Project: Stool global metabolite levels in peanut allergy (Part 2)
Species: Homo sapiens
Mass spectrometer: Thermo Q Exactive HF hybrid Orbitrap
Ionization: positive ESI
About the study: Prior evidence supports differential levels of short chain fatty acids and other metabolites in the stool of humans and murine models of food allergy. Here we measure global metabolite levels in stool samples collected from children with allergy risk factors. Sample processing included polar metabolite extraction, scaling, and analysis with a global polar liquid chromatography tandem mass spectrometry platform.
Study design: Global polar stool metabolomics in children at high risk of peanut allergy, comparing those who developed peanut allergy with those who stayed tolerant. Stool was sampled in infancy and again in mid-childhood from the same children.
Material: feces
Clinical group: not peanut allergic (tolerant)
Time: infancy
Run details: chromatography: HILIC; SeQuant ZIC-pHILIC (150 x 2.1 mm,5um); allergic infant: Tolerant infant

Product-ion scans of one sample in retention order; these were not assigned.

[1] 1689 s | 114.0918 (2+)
m/z  INTENSITY [%]
114.0917  100
69.0706  8
79.0549  7
96.0816  6
72.0815  2
85.8176  1
98.8437  1
97.0651  1
72.1692  1
78.5003  1
78.4913  1
107.8846  1
77.9448  1
131.8116  1

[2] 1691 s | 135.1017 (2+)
m/z  INTENSITY [%]
73.0655  100
59.0500  83
75.3132  25
86.3584  24
121.7781  23
72.2283  22
85.9661  22
82.1287  22
72.1436  22
75.2882  22
107.8755  21
58.9336  21
94.2900  21
78.5969  21

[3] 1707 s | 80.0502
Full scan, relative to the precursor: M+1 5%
m/z  INTENSITY [%]
80.0502  100
53.0395  2

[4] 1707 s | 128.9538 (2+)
m/z  INTENSITY [%]
128.9537  100
62.9825  17
78.4424  5
107.8874  5
75.1420  5
85.7360  4
94.0967  4
78.4471  4
86.3682  4
94.1031  4
78.4366  4
85.7415  4
72.0612  4
78.4166  4

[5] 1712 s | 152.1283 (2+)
m/z  INTENSITY [%]
59.0500  100
73.0656  14
117.0914  12
135.1019  10
75.0528  4
131.5681  4
75.0890  3
85.7616  3
78.3821  3
54.1300  3
89.7048  3
58.9396  3
69.1011  3
121.7915  3

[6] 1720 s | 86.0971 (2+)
m/z  INTENSITY [%]
86.0971  100
69.0707  6
66.4768  1
72.1261  1
72.1747  1
72.1316  1
63.8941  1
75.2251  1
58.9359  1
69.2157  1
69.2198  1
75.2355  1
69.2848  1
72.1924  1

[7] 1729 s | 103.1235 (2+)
m/z  INTENSITY [%]
86.0971  100
69.0706  8

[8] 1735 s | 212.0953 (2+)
m/z  INTENSITY [%]
212.0953  100
58.0660  5
72.0816  4
123.0112  3
90.0921  3
88.0763  1
168.0692  1
59.0499  1

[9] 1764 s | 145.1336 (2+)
m/z  INTENSITY [%]
86.0970  100
145.1335  72
128.1072  71
72.0453  12
69.0708  11
60.0452  5
78.7027  4
75.3904  3
72.2826  3
82.2134  3
75.3677  3
77.9429  3
78.6790  3
72.2614  3

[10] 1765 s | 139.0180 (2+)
m/z  INTENSITY [%]
56.9656  100
81.5573  18
64.4149  17
71.7504  16
77.9442  16
78.2472  15
54.1276  15
132.0269  14
71.7764  14
81.4158  14
78.0624  14
122.0804  14
85.3186  14
74.7678  14

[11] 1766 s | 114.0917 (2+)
m/z  INTENSITY [%]
114.0917  100
79.0551  6
96.0816  5
69.0707  4
97.0651  2
68.0503  1
86.3647  1
72.0820  1
81.8029  1
96.2276  1
107.8813  1
74.9924  1
85.6471  1
71.9011  1

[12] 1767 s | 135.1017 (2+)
m/z  INTENSITY [%]
73.0658  100
59.0502  65
86.3668  25
107.8832  24
72.2759  24
153.6779  23
72.2964  23
75.3557  22
72.2648  22
86.0232  21
78.6793  21
78.7951  21
72.2604  21
78.6968  20

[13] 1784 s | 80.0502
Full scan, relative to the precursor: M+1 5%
m/z  INTENSITY [%]
80.0502  100
53.0394  2

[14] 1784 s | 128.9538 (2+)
m/z  INTENSITY [%]
128.9536  100
62.9826  21
86.3699  4
96.2331  4
121.7957  4
131.4194  4
78.4680  3
54.1306  3
85.7720  3
75.1656  3
78.4135  3
107.8876  3
99.6913  3
75.3193  3

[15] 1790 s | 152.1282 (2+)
m/z  INTENSITY [%]
59.0500  100
73.0656  15
135.1017  13
117.0916  11
89.0602  8
153.7796  3
107.8783  3
78.6712  3
78.8131  2
72.3793  2
144.1458  2
131.8423  2
78.7502  2
96.2260  2

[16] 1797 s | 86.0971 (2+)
m/z  INTENSITY [%]
86.0971  100
69.0707  5
72.1629  1
75.2974  1
69.3150  1
89.9169  1
82.2133  1
72.1685  1
94.3182  1
72.1936  1
66.5208  1
72.2327  1
69.2299  1
72.1890  1
